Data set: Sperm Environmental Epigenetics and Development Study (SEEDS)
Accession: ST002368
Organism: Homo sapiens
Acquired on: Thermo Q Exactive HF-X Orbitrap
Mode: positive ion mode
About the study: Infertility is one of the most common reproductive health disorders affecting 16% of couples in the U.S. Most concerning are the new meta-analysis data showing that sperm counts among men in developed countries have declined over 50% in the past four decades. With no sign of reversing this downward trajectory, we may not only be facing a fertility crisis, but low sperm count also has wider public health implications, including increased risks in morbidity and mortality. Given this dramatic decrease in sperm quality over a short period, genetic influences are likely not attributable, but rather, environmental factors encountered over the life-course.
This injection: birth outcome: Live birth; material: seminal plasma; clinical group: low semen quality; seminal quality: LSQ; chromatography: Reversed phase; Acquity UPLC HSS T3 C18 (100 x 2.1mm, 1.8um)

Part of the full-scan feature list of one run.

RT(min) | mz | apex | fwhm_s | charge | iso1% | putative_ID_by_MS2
5.92 | 730.8786 | 3.7e8 | 4 | 2 | 73 |
5.94 | 601.3196 | 7.3e8 | 4 | - | - |
5.94 | 510.7664 | 4.9e8 | 4 | - | - |
5.94 | 510.5158 | 4.5e8 | 4 | 2 | 61 |
5.94 | 263.1388 | 4.2e8 | 10 | - | - |
5.94 | 681.0204 | 1.3e8 | 4 | - | - |
5.94 | 511.2677 | 1.1e8 | 7 | - | - |
5.94 | 120.0808 | 3.4e7 | 7 | - | - | C8H10N+
5.96 | 285.1208 | 4.0e7 | 22 | 1 | 13 |
5.99 | 533.2863 | 4.4e7 | 6 | - | - |
5.99 | 533.0357 | 3.9e7 | 6 | 2 | 62 |
6.01 | 120.0808 | 4.4e7 | 4 | - | - | C8H10N+
6.06 | 116.9859 | 3.2e7 | 14 | - | - |
6.08 | 342.1715 | 9.8e7 | 4 | - | - |
6.08 | 120.0809 | 4.8e7 | 16 | 1 | 8 | C8H10N+
6.11 | 263.1390 | 5.3e8 | 21 | 1 | 15 |
6.11 | 341.6795 | 8.5e7 | 4 | - | - |
6.15 | 583.8022 | 4.7e7 | 4 | - | - |
6.15 | 777.0647 | 4.2e7 | 6 | 3 | 119 |
6.15 | 302.1961 | 3.6e7 | 6 | 1 | 15 | C15H28NO5+
6.18 | 554.6796 | 2.6e8 | 6 | - | - |
6.18 | 554.8800 | 2.0e8 | 6 | - | - |
6.18 | 554.4792 | 1.8e8 | 7 | 1 | 9 |
6.18 | 693.0978 | 1.5e8 | 6 | 2 | 45 |
6.18 | 583.3010 | 1.3e8 | 4 | - | - |
6.18 | 555.0804 | 1.2e8 | 7 | - | - |
6.18 | 583.0504 | 1.1e8 | 4 | 2 | 81 |
6.18 | 462.4005 | 1.1e8 | 6 | - | - |
6.18 | 692.8472 | 1.0e8 | 7 | 2 | 123 |
6.18 | 462.2335 | 7.1e7 | 7 | 3 | 122 |
6.18 | 555.2809 | 4.9e7 | 9 | - | - |
6.18 | 540.0482 | 3.1e7 | 4 | - | - |
6.18 | 539.7975 | 3.0e7 | 4 | 2 | 63 |
6.28 | 149.0123 | 3.5e7 | 29 | - | - |
6.28 | 116.9859 | 3.4e7 | 12 | - | - |
6.36 | 583.5470 | 2.1e8 | 6 | - | - |
6.36 | 583.2965 | 1.8e8 | 6 | 2 | 88 |
6.36 | 584.0482 | 6.9e7 | 8 | - | - |
6.36 | 777.3929 | 5.7e7 | 9 | 3 | 120 |
6.38 | 612.3395 | 9.9e7 | 5 | - | - |
6.38 | 612.0889 | 7.7e7 | 5 | 2 | 91 |
6.38 | 577.2887 | 3.8e7 | 5 | 3 | 86 |
6.38 | 612.8406 | 3.4e7 | 5 | - | - |
6.41 | 723.5570 | 3.4e7 | 6 | - | - |
6.43 | 149.0122 | 3.3e7 | 8 | - | - |
6.56 | 149.0123 | 3.6e7 | 11 | - | - |
6.64 | 243.1339 | 4.5e7 | 6 | - | - | C11H19N2O4+
6.69 | 260.1855 | 1.1e8 | 5 | - | - |
6.77 | 149.0122 | 3.9e7 | 11 | - | - |
6.77 | 164.9845 | 3.8e7 | 55 | - | - |
6.93 | 149.0123 | 4.1e7 | 16 | - | - |
6.93 | 164.9845 | 3.9e7 | 25 | - | - |
7.04 | 849.4223 | 4.4e7 | 5 | - | - |
7.06 | 732.8706 | 2.0e8 | 8 | 2 | 76 |
7.06 | 636.8184 | 7.0e7 | 6 | - | - |
7.06 | 636.5678 | 5.4e7 | 6 | 2 | 91 |
7.06 | 496.2432 | 4.7e7 | 9 | 3 | 74 |
7.06 | 848.4217 | 3.1e7 | 6 | 3 | 117 |
7.08 | 618.3173 | 1.1e8 | 4 | 2 | 65 |
7.08 | 717.3628 | 4.2e7 | 4 | 3 | 113 |
7.14 | 149.0122 | 3.9e7 | 5 | - | - |
7.35 | 606.0616 | 4.2e7 | 6 | 2 | 38 |
7.35 | 605.8110 | 3.1e7 | 6 | 2 | 95 |
7.37 | 116.9859 | 3.6e7 | 66 | - | - |
7.56 | 612.5144 | 2.0e8 | 5 | - | - |
7.56 | 612.7146 | 1.7e8 | 5 | - | - |
7.56 | 765.3913 | 1.5e8 | 6 | 2 | 52 |
7.56 | 612.3140 | 1.2e8 | 5 | - | - |
7.56 | 612.9149 | 1.0e8 | 5 | - | - |
7.56 | 765.1409 | 9.7e7 | 6 | 2 | 139 |
7.56 | 613.1153 | 4.9e7 | 5 | - | - |
7.66 | 149.0122 | 4.3e7 | 14 | - | - |
7.69 | 489.2555 | 6.3e7 | 5 | - | - | C21H37N4O9+
7.74 | 617.3214 | 3.4e8 | 5 | 1 | 3 |
7.74 | 617.5216 | 2.9e8 | 5 | - | - |
7.74 | 617.1211 | 2.0e8 | 5 | 1 | 17 |
7.74 | 771.4000 | 1.9e8 | 5 | 2 | 56 |
7.74 | 617.7220 | 1.7e8 | 5 | - | - |
7.74 | 771.1494 | 1.2e8 | 5 | 2 | 145 |
7.74 | 617.9224 | 8.7e7 | 5 | - | - |
7.74 | 612.7109 | 7.5e7 | 14 | - | - |
7.74 | 612.9112 | 6.3e7 | 14 | 1 | 2 |
7.74 | 612.5105 | 4.1e7 | 14 | - | - |
7.74 | 613.1120 | 4.0e7 | 6 | 1 | 6 |
7.77 | 634.0817 | 3.2e8 | 8 | - | - |
7.77 | 637.8358 | 5.6e7 | 5 | - | - |
7.77 | 638.0866 | 3.7e7 | 5 | - | - |
7.79 | 621.3405 | 3.1e8 | 5 | 2 | 67 |
7.87 | 765.6370 | 6.5e7 | 14 | 2 | 55 |
7.87 | 765.3864 | 4.0e7 | 14 | 2 | 144 |
7.90 | 716.8710 | 1.1e8 | 6 | - | - |
7.90 | 716.6204 | 7.3e7 | 6 | 2 | 130 |
7.92 | 164.9844 | 3.8e7 | 28 | - | - |
7.97 | 634.5783 | 5.1e7 | 6 | - | - |
7.97 | 634.3276 | 3.6e7 | 6 | 2 | 106 |
8.05 | 771.6463 | 7.7e7 | 6 | 2 | 51 |
8.05 | 617.5183 | 7.6e7 | 6 | - | - |
8.05 | 617.7186 | 7.2e7 | 6 | - | - |
8.05 | 771.8967 | 6.5e7 | 6 | 1 | 4 |
8.05 | 149.0122 | 4.8e7 | 19 | - | - |
8.05 | 617.3178 | 4.4e7 | 6 | 1 | 19 |
8.05 | 771.3957 | 4.2e7 | 6 | 1 | 43 |
8.05 | 617.9190 | 4.1e7 | 6 | - | - |
8.08 | 513.7953 | 8.7e7 | 5 | - | - |
8.16 | 634.5793 | 8.3e7 | 6 | 1 | 4 |
8.16 | 634.3296 | 7.7e7 | 6 | 2 | 67 |
8.16 | 116.9859 | 3.5e7 | 10 | - | - |
8.16 | 585.0442 | 3.5e7 | 6 | - | - |
8.19 | 286.2011 | 3.0e7 | 8 | 1 | 17 | C15H28NO4+
8.35 | 374.1708 | 4.6e7 | 11 | 1 | 21 |
8.37 | 396.1528 | 3.8e7 | 11 | 1 | 22 | C19H23N3NaO5+
8.37 | 365.1932 | 3.4e7 | 6 | - | - | C18H30NaO6+
8.42 | 164.9845 | 4.5e7 | 28 | - | - |
8.42 | 116.9860 | 3.8e7 | 13 | - | - |
8.48 | 579.2872 | 2.1e8 | 6 | - | - |
8.48 | 723.8574 | 2.0e8 | 6 | 2 | 47 |
8.48 | 579.4874 | 1.7e8 | 6 | - | - |
8.48 | 579.0868 | 1.4e8 | 6 | - | - |
8.48 | 723.6069 | 1.3e8 | 6 | 2 | 122 |
8.48 | 579.6878 | 9.2e7 | 6 | - | - |
8.48 | 579.8883 | 4.5e7 | 6 | - | - |
8.61 | 149.0122 | 6.1e7 | 11 | - | - |
8.69 | 149.0122 | 6.2e7 | 6 | - | - |
8.77 | 185.1149 | 3.3e7 | 6 | 1 | 8 |
8.82 | 139.0730 | 3.0e7 | 6 | - | - |
8.87 | 149.0122 | 6.4e7 | 13 | - | - |
8.87 | 164.9845 | 5.6e7 | 56 | - | - |
8.87 | 205.0600 | 3.9e7 | 6 | - | - |
8.87 | 183.0782 | 3.0e7 | 6 | - | - |
8.95 | 389.1933 | 3.2e7 | 6 | 1 | 22 |
8.98 | 149.0122 | 5.8e7 | 11 | - | - |
9.03 | 393.2245 | 3.0e8 | 6 | 1 | 22 |
9.03 | 317.2109 | 1.6e8 | 6 | 1 | 22 |
9.03 | 353.2320 | 1.2e8 | 6 | 1 | 20 | C20H33O5+
9.03 | 299.2004 | 9.1e7 | 6 | - | - | C20H27O2+
9.03 | 335.2214 | 6.7e7 | 6 | 1 | 21 |
9.08 | 116.9860 | 4.2e7 | 7 | - | - |
9.16 | 149.0122 | 6.6e7 | 12 | - | - |
9.18 | 378.1998 | 3.6e7 | 5 | - | - | C17H29N3NaO5+
9.18 | 356.2178 | 3.4e7 | 5 | - | - | C17H30N3O5+
9.23 | 456.2414 | 8.8e7 | 4 | 1 | 24 | C23H38NO6S+
9.23 | 139.0730 | 3.7e7 | 6 | - | - |
9.25 | 395.2403 | 2.0e8 | 4 | 1 | 22 |
9.25 | 319.2266 | 1.1e8 | 4 | 1 | 22 | C20H31O3+
9.25 | 301.2161 | 7.8e7 | 4 | 1 | 21 |
9.25 | 355.2477 | 7.3e7 | 4 | - | - | C20H35O5+
9.25 | 337.2371 | 6.1e7 | 4 | - | - | C20H33O4+
9.28 | 227.1253 | 6.2e7 | 7 | 1 | 11 |
9.28 | 195.0992 | 4.0e7 | 6 | 1 | 10 |
9.30 | 139.0730 | 3.6e7 | 15 | - | - |
9.35 | 391.2089 | 6.5e7 | 6 | 1 | 23 | C20H32NaO6+
9.53 | 391.2088 | 5.9e8 | 6 | 1 | 22 |
9.53 | 351.2163 | 3.8e8 | 6 | 1 | 22 | C20H31O5+
9.53 | 333.2057 | 3.1e8 | 6 | 1 | 21 |
9.53 | 315.1953 | 2.7e8 | 6 | 1 | 22 | C20H27O3+
9.53 | 297.1847 | 1.1e8 | 6 | 1 | 23 | C20H25O2+
9.60 | 393.2245 | 8.3e7 | 6 | 1 | 22 |
9.65 | 149.0122 | 7.4e7 | 18 | - | - |
9.65 | 139.0730 | 4.5e7 | 33 | - | - |
9.78 | 393.2246 | 5.0e8 | 6 | 1 | 21 |
9.78 | 317.2110 | 2.5e8 | 4 | 1 | 21 |
9.78 | 353.2320 | 1.9e8 | 4 | 1 | 23 | C20H33O5+
9.78 | 299.2004 | 1.5e8 | 4 | 1 | 21 | C20H27O2+
9.78 | 335.2214 | 1.2e8 | 4 | 1 | 21 |
9.78 | 273.1847 | 4.1e7 | 4 | - | - |
9.95 | 393.2245 | 4.8e8 | 6 | 1 | 22 |
9.95 | 317.2109 | 2.6e8 | 6 | 1 | 22 |
9.95 | 353.2320 | 2.2e8 | 6 | 1 | 22 | C20H33O5+
9.95 | 335.2214 | 2.1e8 | 6 | 1 | 22 |
9.95 | 299.2003 | 1.1e8 | 6 | 1 | 22 | C20H27O2+
10.02 | 395.2403 | 2.3e8 | 4 | 1 | 22 |
10.02 | 319.2266 | 1.3e8 | 4 | 1 | 22 | C20H31O3+
10.02 | 301.2160 | 8.9e7 | 4 | - | - |
10.02 | 337.2370 | 6.1e7 | 4 | - | - | C20H33O4+
10.02 | 355.2476 | 5.7e7 | 4 | - | - | C20H35O5+
10.07 | 149.0122 | 7.5e7 | 6 | - | - |
10.27 | 139.0730 | 5.1e7 | 17 | - | - |
10.30 | 164.9845 | 5.7e7 | 64 | - | - |
10.30 | 116.9859 | 5.0e7 | 51 | - | - |
10.32 | 139.0730 | 5.0e7 | 9 | - | - |
10.40 | 333.2059 | 8.6e8 | 6 | 1 | 22 |
10.40 | 373.1984 | 7.7e8 | 6 | 1 | 21 |
10.40 | 315.1954 | 5.4e8 | 6 | 1 | 22 | C20H27O3+
10.40 | 297.1848 | 8.4e7 | 6 | 1 | 21 | C20H25O2+
10.40 | 351.2164 | 5.6e7 | 6 | 1 | 20 | C20H31O5+
10.40 | 389.1634 | 3.6e7 | 6 | 1 | 22 |
10.52 | 149.0123 | 7.9e7 | 9 | - | - |
10.57 | 166.9849 | 3.0e7 | 51 | - | - |
10.65 | 375.2141 | 2.6e8 | 6 | 1 | 21 |
10.65 | 335.2215 | 2.2e8 | 6 | 1 | 21 |
10.65 | 317.2110 | 9.5e7 | 6 | 1 | 21 |
10.65 | 299.2004 | 4.4e7 | 6 | 1 | 22 | C20H27O2+
10.72 | 149.0123 | 8.4e7 | 14 | - | - |
10.72 | 116.9860 | 5.1e7 | 18 | - | - |
10.72 | 817.7660 | 4.2e7 | 9 | - | - |
10.80 | 375.2143 | 1.0e8 | 5 | 1 | 22 |
10.80 | 335.2216 | 3.4e7 | 6 | 1 | 22 |
10.80 | 317.2112 | 3.1e7 | 5 | 1 | 22 |
10.80 | 166.9850 | 3.0e7 | 8 | - | - |
10.91 | 149.0123 | 9.7e7 | 8 | - | - |
